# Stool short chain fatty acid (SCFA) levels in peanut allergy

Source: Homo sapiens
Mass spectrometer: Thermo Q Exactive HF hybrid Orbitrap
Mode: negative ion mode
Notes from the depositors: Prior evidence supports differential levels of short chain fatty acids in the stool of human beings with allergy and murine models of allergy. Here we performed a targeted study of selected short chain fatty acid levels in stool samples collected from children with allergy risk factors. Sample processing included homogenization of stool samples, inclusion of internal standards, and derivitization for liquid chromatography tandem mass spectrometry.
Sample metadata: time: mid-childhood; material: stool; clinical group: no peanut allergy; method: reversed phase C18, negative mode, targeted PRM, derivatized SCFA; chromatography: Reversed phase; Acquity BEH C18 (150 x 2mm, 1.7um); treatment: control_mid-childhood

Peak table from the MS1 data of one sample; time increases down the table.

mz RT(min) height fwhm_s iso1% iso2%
203.0935 4.02 4.7e4 2 - -
205.9372 4.03 3.5e4 5 - -
185.0827 4.03 1.7e4 11 - -
188.8870 4.04 1.6e4 3 - -
166.0137 4.05 2.7e4 7 - -
282.8175 4.05 1.5e4 5 - -
171.0016 4.05 1.4e4 4 - -
260.9202 4.06 1.3e4 2 - -
168.9054 4.06 1.6e4 3 - -
184.0277 4.06 1.3e4 3 - -
156.9244 4.06 1.0e4 2 - -
269.8565 4.07 1.5e4 3 - -
194.8889 4.07 1.3e4 7 - -
160.8426 4.07 2.9e4 7 - -
257.9191 4.07 1.9e4 21 - -
308.0998 4.07 1.1e4 2 - -
227.7935 4.08 2.7e4 21 - -
176.9596 4.08 1.7e4 29 - -
189.9233 4.08 1.3e4 3 - -
231.0885 4.08 1.3e4 2 - -
228.9633 4.08 1.6e4 8 - -
332.8600 4.08 1.4e4 5 - -
372.8964 4.08 1.4e4 3 - -
417.8550 4.08 1.4e4 3 - -
318.8911 4.08 1.0e4 6 - -
174.9965 4.08 1.0e4 1 - -
190.9747 4.09 3.3e4 3 - -
163.9405 4.09 2.1e4 22 - -
202.0384 4.09 1.1e4 2 - -
406.8467 4.10 1.7e4 9 - -
229.8740 4.10 1.6e4 21 - -
184.8966 4.10 1.1e4 3 - -
167.0647 4.10 1.1e4 2 - -
153.9323 4.10 1.5e4 8 - -
320.8644 4.10 1.0e4 2 - -
191.0191 4.11 3.5e4 1 - -
348.8594 4.11 1.5e4 14 - -
311.8436 4.11 1.4e4 3 - -
277.8768 4.11 1.5e4 15 - -
240.9553 4.11 1.2e4 3 - -
